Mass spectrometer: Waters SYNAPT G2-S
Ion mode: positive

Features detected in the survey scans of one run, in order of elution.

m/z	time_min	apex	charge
107.086	6.09	2.0e3	-
531.203	6.09	1.9e3	-
149.133	6.09	1.7e3	-
247.094	6.09	1.6e3	-
501.229	6.09	1.3e3	-
291.617	6.09	4.8e2	-
493.166	6.18	2.0e3	-
435.162	6.18	1.7e3	-
171.080	6.18	1.3e3	-
203.070	6.18	1.3e3	-
478.262	6.18	1.3e3	-
187.111	6.18	1.0e3	-
235.095	6.18	9.2e2	-
121.065	6.18	7.6e2	-
173.096	6.18	5.8e2	-
299.126	6.23	2.0e3	-
151.112	6.23	1.9e3	-
179.107	6.23	1.5e3	-
161.096	6.23	1.4e3	-
189.090	6.23	1.4e3	-
243.138	6.23	7.1e2	-
235.131	6.29	2.1e3	-
259.094	6.29	2.0e3	-
281.136	6.29	1.9e3	-
165.070	6.29	1.8e3	-
281.173	6.29	1.3e3	-
189.127	6.29	7.8e2	-
211.148	6.29	7.3e2	-
527.244	6.29	6.9e2	-
397.146	6.37	1.9e3	-
123.117	6.37	1.8e3	-
237.112	6.37	1.5e3	-
322.200	6.37	1.4e3	-
147.045	6.37	1.3e3	-
351.177	6.37	8.5e2	-
147.080	6.43	1.4e3	-
283.151	6.43	1.4e3	-
163.112	6.43	1.0e3	-
325.162	6.43	6.8e2	-
233.079	6.43	6.2e2	-
509.273	6.51	1.9e3	-
115.055	6.51	1.8e3	-
479.186	6.51	1.6e3	-
155.086	6.51	1.6e3	-
265.141	6.51	1.4e3	-
135.081	6.51	1.2e3	-
481.203	6.51	1.2e3	-
377.194	6.51	1.1e3	-
321.167	6.51	1.0e3	-
205.122	6.51	8.2e2	-
363.178	6.51	7.1e2	-
531.216	6.57	2.0e3	-
245.152	6.57	1.9e3	-
293.173	6.57	1.8e3	-
163.076	6.57	1.5e3	-
263.163	6.57	1.5e3	-
109.102	6.57	1.3e3	-
319.153	6.57	1.2e3	-
461.176	6.57	1.0e3	-
315.196	6.57	9.4e2	-
339.177	6.57	9.0e2	-
277.216	6.57	8.8e2	-
275.200	6.57	6.5e2	-
367.171	6.57	6.0e2	-
381.189	6.57	5.6e2	-
340.117	6.65	2.0e3	-
147.117	6.65	1.9e3	-
221.154	6.65	1.6e3	-
246.154	6.65	1.3e3	-
239.180	6.65	1.2e3	-
203.143	6.65	9.5e2	-
177.127	6.65	8.5e2	-
289.179	6.71	2.0e3	-
193.123	6.71	1.5e3	-
307.189	6.71	1.4e3	-
475.192	6.71	8.9e2	-
173.132	6.77	1.9e3	-
118.066	6.77	1.8e3	-
301.216	6.77	1.7e3	-
247.169	6.77	1.7e3	-
119.086	6.77	1.7e3	-
175.112	6.77	1.6e3	-
465.210	6.77	1.5e3	-
261.184	6.77	1.5e3	-
207.138	6.77	1.4e3	-
215.105	6.77	1.3e3	-
273.185	6.77	1.1e3	-
227.143	6.77	9.9e2	-
175.148	6.77	9.4e2	-
229.158	6.77	9.0e2	-
347.183	6.77	8.9e2	-
291.156	6.77	8.3e2	-
121.065	6.77	7.5e2	-
203.106	6.77	7.2e2	-
537.263	6.77	6.6e2	-
393.224	6.77	6.6e2	-
137.096	6.77	6.4e2	-
307.152	6.77	6.3e2	-
411.198	6.77	5.7e2	-
429.239	6.77	5.5e2	-
377.228	6.77	5.1e2	-
354.134	6.85	1.8e3	-
483.219	6.85	1.7e3	-
375.176	6.85	1.4e3	-
323.182	6.85	1.1e3	-
509.234	6.85	1.1e3	-
283.170	6.85	1.1e3	-
195.138	6.85	1.0e3	-
365.193	6.85	9.5e2	-
349.198	6.85	9.0e2	-
443.224	6.85	8.0e2	-
166.086	6.85	5.7e2	-
333.167	6.85	5.6e2	-
305.173	6.91	8.1e2	-
249.185	6.91	7.2e2	-
199.148	6.99	1.8e3	-
213.146	6.99	1.8e3	-
207.174	6.99	1.8e3	-
511.249	6.99	1.7e3	-
215.179	6.99	1.5e3	-
455.222	6.99	1.5e3	-
217.122	6.99	1.2e3	-
243.210	6.99	4.6e2	-
371.257	7.05	1.1e3	-
517.237	7.05	5.5e2	-
183.116	7.05	4.7e2	-
331.189	7.13	7.1e2	-
268.910	7.13	6.8e2	-
415.321	7.13	6.5e2	-
469.240	7.13	3.9e2	-
366.262	7.19	2.0e3	-
467.225	7.19	1.2e3	-
203.179	7.19	1.0e3	-
308.207	7.19	8.2e2	-
527.316	7.19	4.9e2	-
184.885	7.19	4.6e2	-
151.923	7.19	3.9e2	-
156.890	7.25	3.3e2	-
321.203	7.25	2.5e2	-
343.172	7.25	2.5e2	-
279.230	7.33	1.6e3	-
455.262	7.33	5.0e2	-
495.250	7.33	1.8e2	-
271.188	7.38	1.3e3	-
489.241	7.38	8.7e2	-
281.185	7.38	7.7e2	-
112.967	7.38	4.3e2	-
182.057	7.38	1.8e2	-
147.118	7.46	1.8e3	-
214.253	7.46	1.7e3	-
140.995	7.46	5.7e2	-
464.281	7.46	4.5e2	-
559.247	7.46	4.0e2	-
122.097	7.46	3.5e2	-
221.153	7.46	3.3e2	-
471.256	7.46	2.5e2	-
395.239	7.46	2.1e2	-
368.279	7.52	1.4e3	-
149.024	7.52	6.9e2	-
479.261	7.52	5.1e2	-
110.009	7.52	1.9e2	-
309.169	7.52	1.8e2	-
449.250	7.60	1.4e3	-
493.277	7.60	1.2e3	-
323.182	7.60	8.7e2	-
119.958	7.60	2.2e2	-
242.284	7.66	1.7e3	-
251.127	7.66	5.5e2	-
277.176	7.66	4.5e2	-
177.128	7.66	3.3e2	-
292.223	7.66	2.6e2	-
135.118	7.66	2.4e2	-
233.151	7.66	1.8e2	-
101.965	7.71	3.1e2	-
487.230	7.71	2.7e2	-
336.246	7.79	4.5e2	-
259.168	7.85	7.0e2	-
268.299	7.85	2.7e2	-
138.980	7.85	2.6e2	-
331.191	7.85	2.2e2	-
393.223	7.85	1.3e2	-
258.279	7.93	1.4e3	-
329.208	7.93	1.3e3	-
149.096	7.93	1.2e3	-
117.960	7.93	1.0e3	-
371.162	7.93	5.6e2	-
305.210	7.93	5.1e2	-
236.167	7.93	4.2e2	-
116.972	7.93	3.4e2	-
288.922	7.93	2.8e2	-
135.081	7.93	2.1e2	-
301.161	7.93	1.8e2	-
437.341	7.93	1.3e2	-
285.202	7.99	1.7e3	-
345.201	7.99	7.4e2	-
261.130	7.99	3.0e2	-
381.262	8.06	9.9e2	-
323.162	8.06	7.8e2	-
249.182	8.06	5.3e2	-
215.890	8.06	3.3e2	-
